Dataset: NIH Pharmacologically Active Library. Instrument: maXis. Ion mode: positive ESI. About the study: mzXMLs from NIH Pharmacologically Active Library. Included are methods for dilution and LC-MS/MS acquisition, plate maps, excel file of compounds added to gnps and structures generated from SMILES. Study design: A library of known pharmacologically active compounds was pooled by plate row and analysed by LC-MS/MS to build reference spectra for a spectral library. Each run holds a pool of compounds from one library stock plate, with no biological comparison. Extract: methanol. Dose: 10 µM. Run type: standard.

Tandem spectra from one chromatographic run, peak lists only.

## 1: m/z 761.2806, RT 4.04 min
50.895, int 5
54.962, int 6
107.970, int 9
109.939, int 7
114.010, int 5
116.147, int 6
161.019, int 8
200.221, int 5
201.042, int 6
205.153, int 7
205.888, int 5
222.912, int 8
257.071, int 6
290.156, int 5
307.686, int 7
312.733, int 5
351.054, int 5
365.717, int 9
389.660, int 6
391.001, int 6
391.130, int 100
392.134, int 32
392.686, int 7
393.129, int 60
394.128, int 29
395.104, int 6
395.132, int 13
395.143, int 15
409.165, int 6
411.141, int 7
436.841, int 5
478.505, int 7
558.846, int 5
572.774, int 7
606.058, int 6
630.734, int 6

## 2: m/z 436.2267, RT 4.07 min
87.005, int 2
101.863, int 2
110.077, int 2
119.054, int 2
121.076, int 2
122.048, int 2
123.025, int 77
124.026, int 6
145.079, int 3
146.090, int 2
148.056, int 3
181.023, int 2
190.110, int 6
192.110, int 2
199.926, int 3
201.220, int 3
207.149, int 2
217.848, int 2
219.152, int 2
237.769, int 3
243.093, int 100
243.828, int 3
244.097, int 22
285.136, int 3
355.254, int 2

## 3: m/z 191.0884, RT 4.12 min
85.961, int 13
104.959, int 14
105.909, int 9
114.091, int 11
146.128, int 17
151.061, int 17
152.065, int 19
153.071, int 22
162.107, int 15
163.951, int 13
164.060, int 18
165.071, int 99
166.086, int 13
168.052, int 11
178.076, int 15
187.054, int 15
189.070, int 100
189.173, int 5

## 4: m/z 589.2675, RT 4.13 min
94.896, int 13
158.962, int 14
169.106, int 13
191.087, int 43
192.079, int 16
197.787, int 15
205.098, int 12
216.942, int 12
217.887, int 14
231.129, int 16
241.850, int 20
260.141, int 11
261.897, int 12
265.176, int 15
267.118, int 11
275.754, int 18
284.824, int 14
287.045, int 14
321.927, int 15
322.148, int 13
324.078, int 100
324.137, int 15
325.080, int 22
325.120, int 14
326.091, int 77
326.787, int 12
326.953, int 11
327.096, int 14
328.096, int 53
329.086, int 12
329.123, int 20
394.808, int 14
402.841, int 14
438.828, int 11
471.259, int 12
504.269, int 19

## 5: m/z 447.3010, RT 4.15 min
100.075, int 45
102.084, int 41
121.067, int 69
134.049, int 43
165.069, int 38
166.071, int 62
168.057, int 49
173.896, int 43
176.923, int 35
181.068, int 46
196.084, int 50
198.079, int 49
223.067, int 29
224.100, int 32
225.120, int 36
226.103, int 48
228.079, int 78
228.245, int 21
250.978, int 12
252.105, int 33
264.176, int 37
266.136, int 45
280.281, int 17
295.910, int 10
296.162, int 100
297.171, int 47
308.983, int 30
323.962, int 27
334.361, int 33
383.108, int 15
420.209, int 36
429.122, int 39
430.124, int 43
442.320, int 28

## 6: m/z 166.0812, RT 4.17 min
47.048, int 16
54.038, int 18
70.101, int 11
77.019, int 12
84.959, int 14
93.019, int 13
113.033, int 14
115.056, int 97
119.137, int 15
120.082, int 12
120.919, int 16
121.024, int 13
135.090, int 20
139.054, int 70
139.082, int 12
140.055, int 17
157.950, int 14
162.048, int 27
163.055, int 100
164.061, int 82

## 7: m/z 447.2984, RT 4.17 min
100.076, int 38
118.103, int 21
121.072, int 40
133.101, int 34
138.110, int 26
143.087, int 20
166.084, int 21
168.984, int 26
180.058, int 23
182.069, int 25
186.946, int 22
195.083, int 53
196.093, int 24
197.102, int 26
199.073, int 28
208.058, int 29
223.069, int 36
223.112, int 19
224.082, int 43
225.117, int 23
238.122, int 26
240.083, int 26
241.083, int 24
251.022, int 22
253.127, int 20
265.024, int 24
268.167, int 41
270.171, int 23
270.986, int 21
280.141, int 24
285.170, int 20
292.200, int 23
292.796, int 22
296.163, int 100
297.163, int 42
445.268, int 25

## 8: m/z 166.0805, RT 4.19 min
106.070, int 27
115.057, int 69
126.043, int 18
139.057, int 100
140.057, int 36
152.065, int 38
162.046, int 46
163.053, int 90
163.990, int 21
164.038, int 37
164.062, int 50

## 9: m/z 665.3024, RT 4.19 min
113.109, int 8
151.034, int 9
166.076, int 6
167.078, int 10
193.086, int 7
200.876, int 8
201.006, int 8
201.045, int 100
201.952, int 7
202.051, int 7
203.044, int 28
204.045, int 8
205.862, int 7
206.080, int 7
215.032, int 7
221.080, int 6
241.924, int 6
279.183, int 7
309.126, int 7
315.142, int 8
315.168, int 15
316.163, int 20
317.153, int 10
317.855, int 7
318.171, int 6
345.772, int 11
369.997, int 12
404.977, int 6
433.487, int 10
439.218, int 10
452.169, int 6
470.663, int 6
475.229, int 7
495.260, int 10
496.252, int 6
635.091, int 6

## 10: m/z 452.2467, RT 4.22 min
70.902, int 25
95.086, int 23
100.081, int 26
101.945, int 24
121.067, int 61
148.959, int 30
149.096, int 83
150.099, int 24
151.058, int 32
165.065, int 27
166.081, int 26
169.098, int 26
170.083, int 36
181.067, int 51
182.077, int 61
193.102, int 34
197.095, int 54
198.073, int 28
200.081, int 25
201.017, int 26
207.101, int 24
210.101, int 29
215.987, int 23
220.072, int 24
223.080, int 46
224.079, int 51
226.134, int 24
228.077, int 57
230.123, int 24
268.121, int 24
268.166, int 25
282.147, int 24
284.190, int 23
296.165, int 100
298.137, int 25
331.127, int 26

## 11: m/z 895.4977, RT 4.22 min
53.063, int 5
119.973, int 18
120.984, int 13
121.066, int 39
127.954, int 17
149.096, int 69
150.101, int 20
151.129, int 9
166.058, int 16
272.158, int 8
282.160, int 7
311.082, int 5
346.849, int 8
405.863, int 8
430.257, int 100
431.258, int 34
432.224, int 15
432.265, int 30
435.823, int 7
556.765, int 11
561.698, int 12
583.990, int 11
584.139, int 5
658.345, int 13
697.583, int 10
717.947, int 10
730.055, int 10
766.717, int 8
809.025, int 11
830.663, int 10
835.080, int 8
867.528, int 11

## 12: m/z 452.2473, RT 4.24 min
99.130, int 14
121.067, int 24
149.096, int 22
152.064, int 15
153.067, int 12
155.990, int 13
165.069, int 13
167.055, int 14
167.083, int 15
181.071, int 17
182.068, int 25
185.051, int 10
195.079, int 14
197.096, int 23
198.101, int 28
199.064, int 14
207.095, int 16
208.096, int 12
210.106, int 12
211.121, int 13
223.075, int 21
223.112, int 11
224.084, int 49
228.077, int 29
237.116, int 12
240.870, int 13
250.112, int 13
251.108, int 11
268.170, int 11
280.134, int 24
296.165, int 100
297.165, int 22
298.178, int 11
299.158, int 16
303.973, int 12
308.843, int 16

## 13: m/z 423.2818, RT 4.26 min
47.985, int 9
60.924, int 31
121.077, int 59
123.069, int 16
128.044, int 20
144.903, int 7
161.102, int 28
190.114, int 23
194.912, int 15
194.996, int 22
198.000, int 17
201.048, int 9
210.067, int 13
214.015, int 22
230.113, int 19
231.151, int 100
231.856, int 19
232.155, int 21
232.890, int 16
259.946, int 21
271.141, int 20
313.209, int 26
360.227, int 22

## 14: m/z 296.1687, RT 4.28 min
52.979, int 14
72.059, int 22
79.025, int 20
98.995, int 12
121.153, int 15
147.068, int 21
150.099, int 20
150.919, int 15
152.065, int 30
153.070, int 100
154.087, int 13
165.068, int 57
166.077, int 16
180.052, int 13
181.034, int 17
181.063, int 47
182.071, int 27
184.097, int 23
195.078, int 28
196.091, int 28
197.093, int 17
207.032, int 18
213.096, int 18
224.087, int 32
224.107, int 18
224.813, int 21
226.087, int 13
228.082, int 13
229.067, int 15
234.902, int 17
236.072, int 18
252.128, int 18
253.153, int 20
261.118, int 21
266.160, int 19
294.164, int 16

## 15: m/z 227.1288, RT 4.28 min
61.957, int 11
71.890, int 15
78.983, int 19
95.909, int 17
98.098, int 91
99.106, int 16
120.955, int 19
127.057, int 16
127.904, int 12
137.059, int 18
138.065, int 13
139.049, int 16
148.945, int 12
150.045, int 15
151.052, int 15
151.923, int 19
152.060, int 56
153.072, int 82
154.070, int 25
161.892, int 16
165.072, int 32
166.078, int 18
167.081, int 16
169.065, int 15
169.095, int 12
170.975, int 15
180.059, int 16
181.067, int 100
182.069, int 16
195.080, int 56
196.087, int 80
197.088, int 14
211.139, int 13
212.010, int 12
224.078, int 13

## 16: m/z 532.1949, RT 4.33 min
107.052, int 20
118.071, int 20
126.070, int 23
132.091, int 25
148.081, int 23
158.975, int 20
162.086, int 22
163.122, int 19
164.069, int 20
172.091, int 23
174.094, int 20
177.104, int 38
178.087, int 23
192.099, int 100
193.111, int 23
200.112, int 21
205.134, int 23
206.141, int 23
218.127, int 21
219.151, int 38
220.150, int 37
234.138, int 40
235.145, int 46
256.000, int 25
257.002, int 20
257.992, int 20
276.827, int 22
351.077, int 20
388.346, int 23
448.101, int 20
449.104, int 26
459.113, int 23
475.117, int 20
492.098, int 22
492.142, int 25
532.191, int 63

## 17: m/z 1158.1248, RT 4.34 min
133.982, int 55
195.149, int 53
223.121, int 35
236.170, int 30
237.107, int 100
238.111, int 40
239.118, int 41
239.146, int 36
240.172, int 58
241.077, int 73
241.173, int 47
251.180, int 39
255.123, int 56
327.951, int 35
450.918, int 37
525.955, int 33
594.585, int 30
696.491, int 24
697.158, int 15
713.746, int 28
805.615, int 20
823.811, int 16
850.054, int 41
862.827, int 37
904.775, int 15
929.650, int 28
929.832, int 53
937.440, int 25
943.970, int 28
944.009, int 28
945.985, int 22
958.846, int 20
958.889, int 49
974.583, int 33
996.444, int 20
1000.740, int 15

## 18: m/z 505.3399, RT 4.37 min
124.990, int 14
167.122, int 11
188.976, int 14
216.842, int 12
219.966, int 12
229.848, int 12
236.161, int 7
264.881, int 12
282.863, int 7
289.946, int 10
293.219, int 10
300.899, int 10
301.849, int 13
313.213, int 8
326.935, int 10
334.951, int 7
336.278, int 12
346.979, int 11
365.870, int 10
366.902, int 11
368.872, int 8
370.801, int 12
383.022, int 9
385.066, int 8
393.252, int 7
412.938, int 7
419.088, int 14
425.255, int 17
426.364, int 13
426.775, int 10
426.816, int 15
447.219, int 8
449.368, int 6
462.820, int 11
480.655, int 10
505.336, int 100

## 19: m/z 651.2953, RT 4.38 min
155.069, int 30
157.960, int 30
164.927, int 25
174.036, int 32
190.069, int 23
191.058, int 59
221.078, int 100
222.913, int 22
223.091, int 26
226.948, int 32
227.143, int 25
238.891, int 24
243.944, int 24
252.099, int 34
269.834, int 30
296.883, int 23
308.895, int 38
347.183, int 30
379.160, int 25
389.162, int 24
395.185, int 22
395.212, int 28
396.191, int 28
396.749, int 29
398.912, int 26
413.218, int 70
418.820, int 21
445.873, int 21
467.004, int 23
506.175, int 30
527.197, int 24
527.572, int 30
529.869, int 25
590.288, int 27
634.283, int 36
651.304, int 23

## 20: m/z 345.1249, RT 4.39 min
87.893, int 7
109.069, int 18
123.119, int 18
129.915, int 14
132.860, int 11
143.094, int 16
145.098, int 11
151.095, int 14
158.975, int 13
165.072, int 34
166.075, int 14
175.929, int 13
177.079, int 12
182.184, int 11
209.039, int 17
210.049, int 100
211.051, int 55
212.036, int 21
213.043, int 29
214.037, int 18
215.970, int 5
222.182, int 12
236.191, int 12
239.836, int 15
244.037, int 10
244.068, int 11
244.917, int 11
245.019, int 56
246.024, int 28
247.013, int 22
248.017, int 11
286.847, int 11
293.069, int 10
295.028, int 6
312.291, int 10
328.809, int 6

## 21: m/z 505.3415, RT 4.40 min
128.951, int 4
133.980, int 5
139.073, int 6
149.093, int 4
157.101, int 5
228.901, int 4
236.124, int 5
246.984, int 3
258.881, int 3
267.056, int 6
267.147, int 5
279.855, int 6
279.998, int 3
284.193, int 6
305.042, int 8
312.147, int 3
313.773, int 4
331.123, int 5
333.219, int 4
341.165, int 3
341.234, int 5
357.095, int 4
362.876, int 4
365.044, int 4
383.841, int 7
404.801, int 5
423.210, int 4
426.056, int 5
446.276, int 5
448.301, int 5
476.376, int 4
497.237, int 3
502.086, int 3
505.334, int 100

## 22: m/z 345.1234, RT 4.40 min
51.022, int 9
110.902, int 7
143.087, int 6
152.006, int 7
160.174, int 5
165.070, int 9
166.020, int 6
167.086, int 4
168.005, int 5
170.070, int 6
178.071, int 4
184.118, int 4
199.794, int 4
201.099, int 7
201.864, int 4
208.041, int 5
208.984, int 7
209.043, int 8
210.050, int 100
211.055, int 8
212.039, int 14
213.043, int 7
214.038, int 9
214.061, int 8
219.960, int 7
223.820, int 4
243.996, int 7
245.020, int 56
245.968, int 7
246.020, int 20
247.011, int 14
248.008, int 4
256.935, int 6
288.190, int 5
291.829, int 5
327.183, int 6

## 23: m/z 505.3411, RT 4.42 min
97.066, int 5
107.968, int 4
121.067, int 6
141.002, int 4
153.186, int 3
205.968, int 4
210.934, int 3
222.135, int 4
243.027, int 4
249.112, int 3
271.049, int 3
285.177, int 4
300.899, int 5
314.846, int 4
325.314, int 6
332.874, int 3
337.147, int 4
354.224, int 5
359.242, int 3
362.168, int 4
371.236, int 5
372.117, int 4
398.702, int 6
409.730, int 4
415.138, int 4
423.026, int 4
429.262, int 4
430.789, int 5
435.030, int 4
436.925, int 4
441.208, int 4
444.794, int 4
446.815, int 4
489.307, int 3
492.517, int 4
505.334, int 100

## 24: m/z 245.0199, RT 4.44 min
60.004, int 36
84.115, int 11
123.031, int 32
138.967, int 22
139.000, int 16
140.983, int 11
144.069, int 23
152.847, int 33
158.095, int 30
159.105, int 34
162.021, int 23
165.074, int 32
166.079, int 45
176.066, int 34
177.076, int 22
178.081, int 33
180.967, int 27
193.000, int 27
199.038, int 26
200.104, int 30
201.034, int 31
208.030, int 24
209.034, int 52
210.047, int 100
211.043, int 33
212.041, int 42
243.117, int 37

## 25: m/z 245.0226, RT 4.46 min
62.081, int 17
76.093, int 23
88.870, int 23
91.044, int 18
94.010, int 15
111.948, int 12
123.082, int 16
133.959, int 17
135.021, int 25
147.847, int 15
165.071, int 19
165.968, int 17
166.080, int 34
166.877, int 9
167.075, int 13
172.080, int 13
176.063, int 19
177.068, int 7
178.076, int 19
178.119, int 12
179.079, int 10
180.172, int 22
183.023, int 16
184.040, int 14
188.140, int 19
208.036, int 31
209.040, int 100
210.050, int 96
211.054, int 50
212.040, int 37
212.060, int 22
213.040, int 16
214.039, int 17
214.763, int 5
245.021, int 16

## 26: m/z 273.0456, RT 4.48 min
62.912, int 20
67.029, int 19
91.046, int 21
92.894, int 32
97.994, int 21
105.033, int 20
113.054, int 24
127.015, int 26
129.055, int 18
130.045, int 20
154.064, int 21
155.035, int 20
155.054, int 34
155.945, int 24
165.049, int 21
166.062, int 35
167.065, int 22
167.848, int 23
169.078, int 21
173.018, int 18
178.967, int 25
181.068, int 22
182.085, int 24
192.069, int 33
193.087, int 28
194.087, int 24
196.115, int 19
197.072, int 31
206.903, int 19
210.079, int 22
210.936, int 19
237.064, int 43
238.073, int 100
239.073, int 26
246.134, int 18
255.045, int 24

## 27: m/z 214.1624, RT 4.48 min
99.888, int 21
111.975, int 13
113.953, int 28
130.058, int 16
130.074, int 18
154.061, int 22
156.086, int 20
160.081, int 23
163.201, int 6
171.103, int 100
172.122, int 23
184.097, int 16
184.116, int 23
214.165, int 23

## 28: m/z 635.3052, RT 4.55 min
122.066, int 16
143.039, int 15
144.088, int 15
160.083, int 16
162.068, int 15
174.093, int 15
175.090, int 16
177.055, int 16
177.193, int 19
186.090, int 19
189.113, int 14
190.063, int 30
190.086, int 14
191.970, int 15
193.089, int 17
194.088, int 16
201.853, int 15
206.056, int 22
207.064, int 17
221.082, int 100
222.082, int 20
237.131, int 14
252.153, int 15
254.135, int 16
265.138, int 18
276.158, int 19
280.184, int 18
304.139, int 13
329.968, int 16
333.139, int 14
337.162, int 15
365.714, int 16
395.212, int 25
397.213, int 34
398.204, int 19
417.285, int 14

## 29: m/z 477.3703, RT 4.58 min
106.014, int 13
116.975, int 6
147.931, int 13
155.035, int 15
224.154, int 11
246.815, int 11
250.178, int 100
250.985, int 6
251.116, int 16
251.183, int 40
251.207, int 8
251.219, int 12
251.985, int 4
252.137, int 9
252.181, int 8
254.830, int 3
254.983, int 4
274.124, int 15
277.168, int 10
292.902, int 10
329.026, int 10
383.225, int 13
397.062, int 13
417.359, int 13

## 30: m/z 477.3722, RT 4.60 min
78.947, int 9
80.919, int 3
120.041, int 7
125.119, int 7
154.198, int 10
158.178, int 5
185.851, int 10
186.149, int 8
210.125, int 5
223.088, int 4
232.141, int 7
245.195, int 4
248.161, int 5
249.093, int 4
249.961, int 3
250.084, int 4
250.177, int 100
250.818, int 3
251.029, int 7
251.119, int 11
251.187, int 23
251.938, int 2
252.131, int 5
252.184, int 7
252.274, int 4
278.983, int 6
295.914, int 6
300.136, int 9
303.133, int 8
330.945, int 6
349.144, int 7
379.207, int 3
388.267, int 7
392.254, int 5
415.868, int 4
475.314, int 7

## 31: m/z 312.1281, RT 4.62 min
83.953, int 16
97.083, int 14
124.053, int 17
149.049, int 17
159.055, int 15
166.068, int 17
167.019, int 14
167.065, int 15
168.078, int 16
169.052, int 16
172.940, int 16
180.077, int 27
184.071, int 15
196.092, int 14
197.021, int 14
197.080, int 31
198.045, int 15
211.065, int 34
222.924, int 15
226.081, int 24
227.086, int 14
235.797, int 14
236.070, int 25
239.064, int 17
244.254, int 14
250.046, int 31
250.090, int 25
251.054, int 29
264.065, int 43
265.079, int 20
266.082, int 48
267.051, int 34
280.094, int 32
282.075, int 100
283.081, int 29
297.099, int 19

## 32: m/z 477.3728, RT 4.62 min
67.881, int 10
73.996, int 3
124.839, int 7
136.087, int 7
172.111, int 5
213.078, int 7
219.060, int 7
220.231, int 7
224.824, int 7
236.050, int 5
237.070, int 5
245.915, int 4
249.829, int 6
250.177, int 100
250.833, int 2
251.182, int 18
252.178, int 4
287.089, int 4
301.904, int 5
311.285, int 5
314.867, int 6
320.236, int 4
323.206, int 4
331.209, int 7
335.053, int 5
341.922, int 4
370.081, int 7
373.942, int 7
384.988, int 5
397.109, int 6
407.002, int 5
414.104, int 6
448.120, int 5
475.303, int 4

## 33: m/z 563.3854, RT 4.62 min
135.021, int 20
155.069, int 21
157.051, int 15
166.025, int 20
213.927, int 12
215.934, int 25
217.050, int 15
219.110, int 11
224.094, int 14
234.186, int 9
250.137, int 24
250.175, int 100
250.925, int 12
251.116, int 16
251.180, int 35
323.224, int 13
328.354, int 13
337.231, int 14
339.296, int 11
359.993, int 15
364.322, int 20
372.781, int 21
390.014, int 15
390.156, int 12
397.006, int 12
404.465, int 24
409.685, int 12
411.411, int 13
413.084, int 21
418.241, int 20
421.177, int 15
447.964, int 18
483.802, int 14
504.238, int 18
517.209, int 21
546.220, int 14

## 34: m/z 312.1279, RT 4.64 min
144.081, int 24
159.050, int 23
165.018, int 25
180.076, int 30
183.066, int 39
185.124, int 24
192.084, int 25
195.137, int 27
195.811, int 25
198.054, int 21
199.102, int 22
207.066, int 31
208.073, int 34
210.091, int 35
221.076, int 25
222.052, int 82
223.060, int 23
224.066, int 23
226.089, int 36
236.063, int 42
240.058, int 22
250.049, int 37
251.055, int 30
254.084, int 42
264.074, int 41
265.089, int 22
266.084, int 25
267.050, int 41
268.057, int 25
280.093, int 22
281.093, int 24
282.078, int 100
283.089, int 22
284.233, int 23
296.084, int 22
297.098, int 33

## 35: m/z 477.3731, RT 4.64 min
105.000, int 4
114.091, int 8
120.047, int 12
133.081, int 8
149.059, int 8
154.089, int 8
168.884, int 7
173.102, int 8
182.827, int 9
195.805, int 7
197.972, int 6
202.107, int 7
203.005, int 8
236.124, int 7
250.109, int 5
250.177, int 100
250.294, int 2
251.126, int 8
251.182, int 11
252.181, int 9
253.846, int 6
280.094, int 7
284.154, int 7
284.884, int 12
295.192, int 9
335.158, int 6
339.123, int 8
367.157, int 7
368.906, int 3
379.148, int 6
430.339, int 4
440.317, int 7
475.285, int 7
475.329, int 6

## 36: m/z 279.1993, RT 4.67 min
95.090, int 39
108.919, int 44
109.071, int 60
122.094, int 42
123.047, int 47
124.049, int 40
127.981, int 50
137.061, int 31
145.064, int 34
149.060, int 74
163.077, int 100
163.900, int 35
177.092, int 35
180.015, int 18
191.008, int 26
204.172, int 35
210.015, int 38
236.133, int 38

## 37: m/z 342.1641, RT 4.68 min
57.017, int 26
104.860, int 20
108.844, int 25
123.047, int 19
144.186, int 25
149.062, int 26
161.057, int 29
166.967, int 22
170.998, int 20
183.171, int 39
185.089, int 19
192.919, int 21
204.056, int 21
208.996, int 17
209.024, int 23
214.087, int 18
215.029, int 25
218.057, int 18
219.040, int 20
229.061, int 20
240.036, int 22
240.113, int 22
240.231, int 100
242.240, int 25
261.073, int 20
262.077, int 28
263.022, int 17
281.099, int 21
287.146, int 18
291.051, int 20
293.041, int 20
294.105, int 20
295.096, int 18
299.130, int 21
315.129, int 18
317.143, int 38

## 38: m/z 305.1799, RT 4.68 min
95.084, int 36
103.056, int 25
107.047, int 18
107.085, int 17
115.054, int 31
119.081, int 16
121.028, int 27
121.063, int 17
123.044, int 100
131.046, int 18
135.044, int 17
135.082, int 20
137.059, int 24
147.046, int 53
149.026, int 55
149.060, int 82
150.068, int 23
151.039, int 38
160.055, int 20
161.060, int 49
162.064, int 38
163.040, int 24
163.077, int 47
164.054, int 18
165.055, int 18
167.035, int 21
173.064, int 27
175.043, int 16
175.071, int 27
177.055, int 61
177.090, int 44
178.065, int 16
178.096, int 17
189.054, int 49
189.089, int 22
213.090, int 18

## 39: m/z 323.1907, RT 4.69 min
103.058, int 12
105.071, int 24
107.050, int 19
119.051, int 15
121.064, int 15
123.046, int 95
129.071, int 14
131.046, int 21
133.065, int 27
135.043, int 23
135.083, int 14
147.082, int 17
148.051, int 19
149.023, int 37
149.059, int 60
150.064, int 13
160.053, int 20
161.060, int 59
163.039, int 15
163.075, int 100
165.053, int 24
167.034, int 44
173.061, int 21
175.041, int 29
175.076, int 32
176.043, int 13
177.056, int 49
177.090, int 25
189.055, int 49
189.091, int 59
191.108, int 13
199.075, int 15
203.105, int 12
217.085, int 15
235.097, int 13
269.155, int 14

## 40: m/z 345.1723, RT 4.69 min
87.912, int 29
105.037, int 32
123.119, int 29
124.048, int 40
130.974, int 24
137.075, int 26
162.068, int 19
163.071, int 19
165.069, int 32
167.037, int 15
171.003, int 18
183.174, int 35
186.994, int 33
190.058, int 28
201.045, int 31
202.102, int 37
203.070, int 34
217.053, int 29
237.045, int 29
238.119, int 20
240.233, int 100
241.225, int 36
245.017, int 34
247.062, int 31
248.970, int 32
250.014, int 31
251.019, int 30
256.258, int 33
261.066, int 36
273.041, int 21
279.086, int 16
311.292, int 23
329.220, int 23
333.146, int 24
336.154, int 39
343.116, int 28
